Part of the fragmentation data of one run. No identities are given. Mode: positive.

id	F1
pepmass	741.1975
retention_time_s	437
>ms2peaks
#1 149.0197: 282
#2 167.0331: 375
#3 225.0257: 196
#4 239.0799: 345
#5 281.0377: 196
#6 299.0499: 999
#7 300.0504: 252
#8 301.0490: 141
#9 344.9678: 134
#10 355.0589: 147
#11 359.0210: 516
#12 360.0186: 205
#13 361.0192: 126
#14 415.0291: 238

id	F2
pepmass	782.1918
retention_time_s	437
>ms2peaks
#1 223.0453: 272
#2 225.0422: 252
#3 284.9968: 233
#4 299.0504: 454
#5 300.0502: 367
#6 301.0473: 409
#7 355.0603: 608
#8 356.0622: 570
#9 357.0580: 907
#10 358.0594: 491
#11 359.0203: 260
#12 360.0207: 319
#13 361.0181: 393
#14 782.1911: 999

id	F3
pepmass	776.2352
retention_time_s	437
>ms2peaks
#1 167.0329: 98
#2 223.0463: 333
#3 225.0262: 146
#4 281.0389: 107
#5 284.9966: 253
#6 299.0497: 519
#7 300.0509: 134
#8 355.0609: 999
#9 356.0618: 351
#10 357.0585: 185
#11 359.0196: 435
#12 360.0199: 148
#13 371.0928: 260
#14 429.0836: 205

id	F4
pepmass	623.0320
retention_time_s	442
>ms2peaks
#1 289.9299: 84
#2 331.9430: 134
#3 351.9512: 105
#4 393.9635: 240
#5 413.9707: 181
#6 415.9670: 146
#7 455.9825: 207
#8 457.9789: 64
#9 475.9898: 234
#10 477.9853: 355
#11 540.0040: 999
#12 541.0067: 111
#13 558.0161: 314
#14 623.0314: 996

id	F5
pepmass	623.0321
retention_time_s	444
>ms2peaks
#1 289.9310: 74
#2 331.9434: 148
#3 351.9512: 102
#4 393.9636: 244
#5 413.9715: 156
#6 415.9674: 132
#7 455.9825: 200
#8 457.9786: 65
#9 475.9901: 223
#10 477.9854: 371
#11 540.0045: 999
#12 541.0074: 113
#13 558.0148: 355
#14 623.0316: 935

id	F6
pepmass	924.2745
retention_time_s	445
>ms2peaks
#1 167.0335: 89
#2 223.0466: 183
#3 284.9973: 147
#4 299.0505: 321
#5 355.0608: 999
#6 356.0623: 320
#7 357.0598: 230
#8 359.0192: 402
#9 360.0209: 103
#10 371.0932: 386
#11 372.0940: 164
#12 429.0834: 376
#13 430.0840: 116
#14 445.1135: 142

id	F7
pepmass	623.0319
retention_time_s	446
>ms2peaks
#1 289.9307: 86
#2 331.9439: 135
#3 351.9512: 83
#4 393.9634: 235
#5 413.9714: 160
#6 415.9659: 130
#7 455.9833: 206
#8 457.9802: 58
#9 475.9901: 221
#10 477.9850: 383
#11 540.0038: 965
#12 541.0062: 90
#13 558.0159: 315
#14 623.0323: 999

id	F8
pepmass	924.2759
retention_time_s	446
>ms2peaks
#1 223.0466: 176
#2 284.9970: 152
#3 299.0504: 309
#4 300.0522: 93
#5 355.0605: 999
#6 356.0623: 313
#7 357.0595: 195
#8 359.0193: 390
#9 360.0211: 98
#10 371.0920: 409
#11 372.0930: 132
#12 429.0821: 309
#13 430.0847: 142
#14 445.1136: 120

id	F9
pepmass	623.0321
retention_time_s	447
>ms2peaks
#1 289.9312: 79
#2 331.9431: 130
#3 351.9518: 80
#4 393.9639: 250
#5 413.9706: 171
#6 415.9656: 135
#7 455.9830: 215
#8 457.9791: 62
#9 475.9890: 241
#10 477.9846: 407
#11 540.0043: 989
#12 541.0067: 102
#13 558.0161: 315
#14 623.0308: 999

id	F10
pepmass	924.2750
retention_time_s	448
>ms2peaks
#1 223.0466: 208
#2 284.9962: 152
#3 299.0498: 335
#4 355.0609: 999
#5 356.0612: 356
#6 357.0600: 203
#7 359.0188: 410
#8 360.0213: 119
#9 371.0930: 466
#10 372.0927: 163
#11 373.0876: 106
#12 429.0833: 363
#13 430.0824: 153
#14 445.1152: 105

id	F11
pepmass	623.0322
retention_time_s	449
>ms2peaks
#1 289.9301: 65
#2 331.9438: 121
#3 351.9516: 82
#4 393.9630: 204
#5 413.9703: 171
#6 415.9659: 125
#7 455.9823: 177
#8 457.9792: 60
#9 475.9894: 218
#10 477.9850: 381
#11 540.0035: 999
#12 541.0075: 91
#13 558.0148: 311
#14 623.0314: 982

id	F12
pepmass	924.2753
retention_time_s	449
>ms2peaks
#1 223.0467: 164
#2 284.9969: 147
#3 299.0491: 333
#4 355.0602: 999
#5 356.0611: 350
#6 357.0585: 202
#7 359.0190: 423
#8 360.0199: 141
#9 371.0930: 445
#10 372.0944: 148
#11 373.0846: 102
#12 429.0828: 335
#13 430.0838: 145
#14 445.1149: 124

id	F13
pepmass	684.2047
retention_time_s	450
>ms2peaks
#1 149.0213: 176
#2 167.0327: 281
#3 225.0258: 232
#4 239.0787: 575
#5 284.9960: 206
#6 299.0496: 235
#7 341.0076: 231
#8 355.0606: 615
#9 356.0603: 172
#10 359.0201: 999
#11 360.0196: 304
#12 361.0182: 183
#13 429.0826: 525
#14 430.0845: 215

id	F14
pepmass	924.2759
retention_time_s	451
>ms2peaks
#1 223.0463: 172
#2 284.9967: 153
#3 299.0503: 345
#4 355.0612: 999
#5 356.0614: 315
#6 357.0592: 190
#7 359.0199: 390
#8 360.0198: 114
#9 371.0936: 376
#10 372.0934: 133
#11 373.0836: 98
#12 429.0831: 326
#13 430.0853: 119
#14 445.1146: 140

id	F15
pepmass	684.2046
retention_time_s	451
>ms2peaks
#1 149.0205: 170
#2 167.0335: 273
#3 221.0657: 171
#4 225.0258: 335
#5 239.0784: 534
#6 284.9975: 262
#7 299.0483: 336
#8 341.0077: 170
#9 355.0609: 527
#10 356.0620: 215
#11 359.0199: 999
#12 360.0204: 352
#13 429.0805: 443
#14 430.0841: 236

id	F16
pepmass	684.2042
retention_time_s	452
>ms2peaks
#1 167.0327: 284
#2 221.0663: 162
#3 225.0261: 454
#4 239.0785: 580
#5 284.9948: 256
#6 299.0480: 245
#7 341.0076: 274
#8 355.0605: 593
#9 356.0608: 172
#10 359.0193: 999
#11 360.0205: 358
#12 361.0177: 178
#13 429.0829: 515
#14 430.0839: 172

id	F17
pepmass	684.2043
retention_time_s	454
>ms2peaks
#1 167.0334: 224
#2 221.0675: 136
#3 225.0258: 272
#4 239.0785: 402
#5 284.9975: 147
#6 299.0504: 222
#7 341.0075: 214
#8 355.0604: 459
#9 356.0631: 133
#10 359.0191: 999
#11 360.0204: 287
#12 361.0177: 163
#13 429.0820: 487
#14 430.0837: 216

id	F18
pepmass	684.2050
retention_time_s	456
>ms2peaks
#1 167.0330: 232
#2 221.0672: 190
#3 225.0260: 411
#4 239.0788: 409
#5 284.9962: 195
#6 299.0500: 272
#7 341.0074: 202
#8 355.0598: 554
#9 356.0608: 204
#10 359.0189: 999
#11 360.0199: 367
#12 361.0161: 197
#13 429.0815: 523
#14 430.0843: 179

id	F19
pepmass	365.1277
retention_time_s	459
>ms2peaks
#1 81.0366: 262
#2 284.2700: 255
#3 365.1265: 999

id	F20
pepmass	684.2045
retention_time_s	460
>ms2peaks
#1 149.0210: 153
#2 167.0332: 279
#3 221.0674: 144
#4 225.0264: 326
#5 239.0790: 515
#6 284.9971: 176
#7 299.0497: 281
#8 341.0087: 204
#9 355.0608: 484
#10 359.0195: 999
#11 360.0201: 347
#12 361.0188: 207
#13 429.0833: 432
#14 430.0840: 167

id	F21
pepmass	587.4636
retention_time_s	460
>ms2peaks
#1 310.3091: 9
#2 335.1714: 19
#3 455.9999: 10
#4 558.0162: 86
#5 559.0248: 9
#6 585.4330: 14
#7 585.5363: 18
#8 587.4641: 999

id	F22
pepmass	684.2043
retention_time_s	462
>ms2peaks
#1 149.0205: 152
#2 167.0336: 284
#3 225.0252: 235
#4 239.0793: 416
#5 284.9971: 173
#6 299.0498: 267
#7 341.0086: 220
#8 355.0612: 462
#9 359.0203: 999
#10 360.0208: 337
#11 361.0170: 166
#12 429.0827: 489
#13 430.0840: 173
#14 513.2536: 145

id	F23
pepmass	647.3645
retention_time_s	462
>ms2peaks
#1 195.1179: 15
#2 571.3294: 10
#3 645.4334: 9
#4 645.4908: 16
#5 647.3639: 999

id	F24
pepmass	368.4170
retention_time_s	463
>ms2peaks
#1 237.0957: 11
#2 284.2789: 14
#3 299.0440: 11
#4 324.3207: 33
#5 368.4174: 999

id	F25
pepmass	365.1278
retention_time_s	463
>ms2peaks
#1 97.0710: 232
#2 105.0039: 200
#3 284.2854: 329
#4 309.1589: 223
#5 365.1294: 999

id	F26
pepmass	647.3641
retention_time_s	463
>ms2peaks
#1 515.2680: 10
#2 571.3162: 7
#3 645.3536: 7
#4 645.4880: 16
#5 645.5256: 13
#6 645.6061: 7
#7 647.3641: 999

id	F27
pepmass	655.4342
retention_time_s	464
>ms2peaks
#1 255.1217: 18
#2 311.2865: 20
#3 417.2357: 28
#4 418.2358: 16
#5 443.2922: 20
#6 445.2648: 297
#7 446.2693: 90
#8 460.2907: 673
#9 461.2933: 262
#10 462.2983: 38
#11 463.2790: 16
#12 478.3020: 39
#13 653.5384: 25
#14 655.4343: 999

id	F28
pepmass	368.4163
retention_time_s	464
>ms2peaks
#1 85.0661: 9
#2 88.0430: 17
#3 116.0774: 14
#4 283.2535: 11
#5 284.2800: 28
#6 284.9987: 17
#7 324.3156: 38
#8 325.3135: 11
#9 366.1853: 11
#10 368.4169: 999

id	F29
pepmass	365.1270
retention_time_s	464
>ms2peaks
#1 85.0690: 309
#2 284.2800: 473
#3 365.1261: 999

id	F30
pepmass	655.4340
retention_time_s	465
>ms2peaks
#1 228.1303: 14
#2 255.1218: 25
#3 417.2354: 40
#4 418.2344: 18
#5 443.2932: 21
#6 445.2668: 296
#7 446.2691: 91
#8 447.2803: 20
#9 460.2899: 999
#10 461.2937: 264
#11 462.2958: 48
#12 478.3017: 35
#13 479.3025: 17
#14 655.4340: 996

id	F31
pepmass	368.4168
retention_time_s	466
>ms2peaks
#1 88.0431: 14
#2 181.0640: 14
#3 284.2887: 11
#4 324.3155: 37
#5 368.4167: 999

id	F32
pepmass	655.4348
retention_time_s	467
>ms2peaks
#1 228.1333: 22
#2 255.1216: 38
#3 283.2462: 13
#4 417.2333: 25
#5 418.2380: 21
#6 443.2869: 33
#7 445.2664: 283
#8 446.2690: 105
#9 460.2905: 964
#10 461.2941: 310
#11 462.2957: 55
#12 463.2788: 18
#13 478.3016: 18
#14 655.4346: 999

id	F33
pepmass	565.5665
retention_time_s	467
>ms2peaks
#1 281.2816: 192
#2 282.2667: 959
#3 283.2693: 182
#4 284.2772: 31
#5 299.2951: 175
#6 300.2976: 59
#7 309.3144: 135
#8 310.3002: 999
#9 311.3033: 232
#10 312.3076: 27
#11 327.3270: 269
#12 328.3316: 34
#13 563.4714: 21
#14 565.5632: 28

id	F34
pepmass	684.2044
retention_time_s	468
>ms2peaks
#1 149.0207: 166
#2 167.0328: 260
#3 225.0257: 319
#4 239.0784: 422
#5 299.0503: 277
#6 341.0078: 210
#7 355.0607: 436
#8 359.0192: 999
#9 360.0211: 265
#10 361.0170: 180
#11 429.0825: 436
#12 430.0834: 188
#13 513.2533: 356
#14 647.3634: 151

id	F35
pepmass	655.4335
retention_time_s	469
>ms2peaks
#1 255.1223: 35
#2 273.1352: 22
#3 311.2795: 19
#4 417.2327: 53
#5 443.2868: 25
#6 445.2670: 256
#7 446.2690: 97
#8 447.2697: 22
#9 460.2910: 999
#10 461.2943: 302
#11 462.2967: 31
#12 478.2995: 34
#13 479.3018: 16
#14 655.4345: 965

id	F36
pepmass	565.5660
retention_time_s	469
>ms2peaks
#1 281.2812: 155
#2 282.2664: 999
#3 283.2697: 188
#4 284.2763: 39
#5 299.2950: 169
#6 300.2975: 44
#7 309.3133: 153
#8 310.3001: 987
#9 311.3030: 237
#10 312.3086: 27
#11 327.3256: 185
#12 328.3315: 40
#13 563.3821: 26
#14 565.5660: 60

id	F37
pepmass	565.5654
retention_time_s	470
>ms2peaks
#1 281.2828: 165
#2 282.2660: 999
#3 283.2687: 200
#4 284.2740: 20
#5 299.2938: 171
#6 300.2952: 50
#7 309.3154: 139
#8 310.2993: 884
#9 311.3024: 211
#10 312.3124: 30
#11 327.3270: 197
#12 328.3295: 39
#13 547.5530: 13
#14 565.5688: 33

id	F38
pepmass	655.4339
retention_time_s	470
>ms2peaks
#1 170.9865: 30
#2 283.2485: 40
#3 445.2693: 306
#4 446.2679: 145
#5 460.2910: 999
#6 461.2943: 244
#7 462.2906: 39
#8 652.3843: 35
#9 653.2795: 51
#10 655.4339: 845

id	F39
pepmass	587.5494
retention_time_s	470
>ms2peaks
#1 124.0615: 15
#2 362.1758: 17
#3 418.2436: 93
#4 419.2539: 22
#5 474.3085: 197
#6 475.3116: 47
#7 475.9908: 14
#8 530.3712: 79
#9 531.3759: 30
#10 532.3885: 17
#11 558.0148: 50
#12 585.4454: 24
#13 586.0464: 15
#14 587.5471: 999

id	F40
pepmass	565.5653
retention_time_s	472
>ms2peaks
#1 281.2820: 136
#2 282.2661: 940
#3 283.2700: 219
#4 284.2755: 24
#5 299.2934: 179
#6 300.2949: 51
#7 309.3153: 135
#8 310.2998: 999
#9 311.3011: 273
#10 312.3069: 26
#11 327.3263: 195
#12 328.3287: 57
#13 563.3990: 15
#14 565.5626: 42

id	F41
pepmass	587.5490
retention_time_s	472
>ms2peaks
#1 124.0595: 12
#2 362.1808: 62
#3 418.2434: 141
#4 419.2463: 47
#5 474.3095: 357
#6 475.3122: 91
#7 476.3160: 16
#8 530.3734: 122
#9 531.3760: 31
#10 558.0149: 51
#11 585.4485: 44
#12 585.5361: 15
#13 586.0431: 14
#14 587.5479: 999

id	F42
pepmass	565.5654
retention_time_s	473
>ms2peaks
#1 281.2821: 164
#2 282.2664: 999
#3 283.2703: 165
#4 284.2766: 22
#5 299.2928: 158
#6 300.2987: 21
#7 309.3148: 159
#8 310.2994: 945
#9 311.3026: 203
#10 312.3083: 17
#11 327.3268: 200
#12 328.3286: 41
#13 565.5630: 57

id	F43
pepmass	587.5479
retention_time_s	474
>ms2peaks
#1 306.1111: 10
#2 362.1804: 42
#3 418.2444: 151
#4 419.2497: 42
#5 474.3106: 353
#6 475.3133: 108
#7 530.3724: 113
#8 531.3771: 39
#9 531.4847: 12
#10 532.3860: 10
#11 558.0145: 32
#12 585.4526: 45
#13 585.5362: 10
#14 587.5483: 999

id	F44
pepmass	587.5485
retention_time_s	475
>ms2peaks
#1 324.1975: 9
#2 342.2061: 10
#3 362.1832: 24
#4 418.2444: 67
#5 419.2485: 16
#6 474.3093: 150
#7 475.3131: 40
#8 530.3726: 67
#9 531.3759: 9
#10 558.0169: 33
#11 585.4481: 49
#12 585.5310: 15
#13 586.0415: 11
#14 587.5477: 999

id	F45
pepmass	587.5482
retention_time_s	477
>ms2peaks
#1 362.1797: 11
#2 363.1844: 12
#3 418.2440: 80
#4 419.2491: 25
#5 474.3095: 165
#6 475.3130: 43
#7 530.3730: 66
#8 531.3785: 26
#9 558.0135: 26
#10 559.0184: 8
#11 585.4471: 57
#12 585.5248: 8
#13 586.0435: 11
#14 587.5475: 999

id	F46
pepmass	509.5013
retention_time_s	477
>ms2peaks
#1 132.0543: 276
#2 136.0133: 156
#3 226.1995: 99
#4 248.1492: 350
#5 253.2489: 115
#6 254.2330: 908
#7 255.2366: 235
#8 256.2462: 78
#9 271.2584: 80
#10 281.2809: 92
#11 282.2658: 999
#12 283.2683: 197
#13 299.2924: 127
#14 310.3003: 77

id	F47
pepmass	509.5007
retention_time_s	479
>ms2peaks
#1 132.0533: 313
#2 136.0140: 317
#3 137.0183: 66
#4 248.1486: 533
#5 249.1535: 85
#6 253.2425: 113
#7 254.2334: 777
#8 255.2390: 112
#9 256.2498: 112
#10 281.2823: 160
#11 282.2656: 999
#12 283.2672: 304
#13 299.2939: 79
#14 507.3248: 98

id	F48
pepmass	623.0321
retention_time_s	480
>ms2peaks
#1 289.9301: 66
#2 331.9424: 106
#3 351.9489: 75
#4 393.9625: 201
#5 413.9702: 131
#6 415.9662: 151
#7 455.9828: 165
#8 457.9796: 54
#9 475.9888: 203
#10 477.9862: 356
#11 540.0038: 938
#12 541.0048: 102
#13 558.0151: 317
#14 623.0317: 999

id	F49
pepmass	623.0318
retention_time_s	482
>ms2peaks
#1 289.9312: 66
#2 331.9445: 119
#3 351.9507: 67
#4 393.9641: 210
#5 413.9714: 114
#6 415.9666: 142
#7 455.9835: 191
#8 457.9803: 64
#9 475.9908: 199
#10 477.9848: 366
#11 540.0040: 946
#12 541.0059: 98
#13 558.0152: 365
#14 623.0319: 999

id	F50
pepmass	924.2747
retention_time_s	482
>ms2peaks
#1 223.0454: 161
#2 284.9962: 165
#3 297.0700: 90
#4 299.0495: 335
#5 355.0612: 999
#6 356.0625: 352
#7 357.0598: 169
#8 359.0201: 359
#9 360.0203: 130
#10 371.0926: 380
#11 372.0941: 150
#12 429.0821: 324
#13 430.0839: 129
#14 445.1146: 123

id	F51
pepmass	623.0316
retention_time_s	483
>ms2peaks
#1 289.9308: 84
#2 331.9435: 112
#3 351.9511: 102
#4 393.9641: 193
#5 413.9711: 132
#6 415.9678: 152
#7 455.9821: 212
#8 457.9803: 78
#9 475.9881: 204
#10 477.9861: 380
#11 540.0045: 999
#12 541.0068: 79
#13 558.0164: 314
#14 623.0317: 950

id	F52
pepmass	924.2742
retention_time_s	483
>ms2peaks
#1 223.0464: 175
#2 284.9963: 155
#3 299.0498: 326
#4 300.0494: 85
#5 355.0607: 999
#6 356.0614: 301
#7 357.0585: 195
#8 359.0197: 330
#9 360.0192: 104
#10 371.0927: 392
#11 372.0934: 120
#12 429.0836: 315
#13 430.0827: 127
#14 445.1137: 113

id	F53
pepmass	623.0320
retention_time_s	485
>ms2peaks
#1 331.9436: 130
#2 351.9505: 108
#3 353.9471: 59
#4 393.9626: 230
#5 413.9707: 145
#6 415.9669: 122
#7 455.9825: 210
#8 457.9775: 62
#9 475.9898: 222
#10 477.9851: 392
#11 540.0038: 999
#12 541.0076: 113
#13 558.0156: 303
#14 623.0321: 931

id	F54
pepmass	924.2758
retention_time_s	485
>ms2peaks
#1 223.0465: 184
#2 284.9966: 169
#3 297.0699: 89
#4 299.0496: 378
#5 355.0609: 999
#6 356.0618: 353
#7 357.0587: 206
#8 359.0201: 399
#9 360.0201: 114
#10 371.0921: 410
#11 372.0930: 134
#12 429.0836: 343
#13 430.0842: 160
#14 445.1165: 116

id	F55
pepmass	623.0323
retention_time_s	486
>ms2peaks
#1 289.9302: 74
#2 331.9454: 117
#3 351.9519: 75
#4 393.9641: 239
#5 413.9707: 136
#6 415.9673: 142
#7 455.9819: 186
#8 457.9771: 77
#9 475.9901: 240
#10 477.9850: 373
#11 540.0043: 945
#12 541.0087: 113
#13 558.0169: 303
#14 623.0320: 999

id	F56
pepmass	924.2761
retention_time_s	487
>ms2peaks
#1 223.0470: 155
#2 284.9973: 178
#3 299.0499: 310
#4 355.0609: 999
#5 356.0612: 330
#6 357.0587: 167
#7 359.0197: 381
#8 360.0214: 125
#9 371.0935: 356
#10 372.0944: 125
#11 373.0802: 91
#12 429.0832: 305
#13 430.0835: 141
#14 445.1151: 126

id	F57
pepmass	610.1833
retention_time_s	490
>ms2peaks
#1 149.0198: 195
#2 167.0338: 189
#3 221.0663: 171
#4 239.0800: 470
#5 283.2475: 144
#6 284.9974: 552
#7 299.0485: 585
#8 300.0506: 140
#9 310.2994: 159
#10 355.0605: 999
#11 356.0634: 337
#12 357.0577: 288
#13 400.9736: 114
#14 418.9887: 290

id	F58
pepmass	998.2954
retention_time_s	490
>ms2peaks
#1 223.0467: 169
#2 284.9968: 147
#3 299.0495: 336
#4 355.0608: 999
#5 356.0611: 298
#6 357.0591: 153
#7 359.0206: 390
#8 360.0205: 134
#9 371.0921: 479
#10 372.0945: 139
#11 373.0862: 148
#12 429.0827: 300
#13 430.0807: 154
#14 445.1152: 182

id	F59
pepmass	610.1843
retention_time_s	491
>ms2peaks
#1 149.0220: 193
#2 167.0339: 274
#3 221.0673: 127
#4 239.0781: 430
#5 284.9972: 488
#6 285.9976: 139
#7 299.0488: 520
#8 300.0508: 153
#9 344.9654: 145
#10 355.0606: 999
#11 356.0619: 447
#12 357.0558: 143
#13 415.0267: 125
#14 418.9888: 196

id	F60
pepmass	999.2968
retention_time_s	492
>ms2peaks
#1 284.9977: 170
#2 299.0501: 380
#3 300.0508: 140
#4 355.0614: 999
#5 356.0620: 306
#6 357.0595: 172
#7 359.0185: 356
#8 360.0190: 138
#9 371.0920: 381
#10 372.0942: 140
#11 429.0839: 325
#12 430.0858: 139
#13 431.0804: 140
#14 445.1133: 179

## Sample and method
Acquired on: impact HD
Preparation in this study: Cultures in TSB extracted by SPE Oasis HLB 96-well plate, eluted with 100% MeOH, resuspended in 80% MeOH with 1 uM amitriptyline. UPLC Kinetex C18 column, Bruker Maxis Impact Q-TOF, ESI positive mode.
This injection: run type: pooled QC
Title: Human Skin Microbiome Isolates
Repository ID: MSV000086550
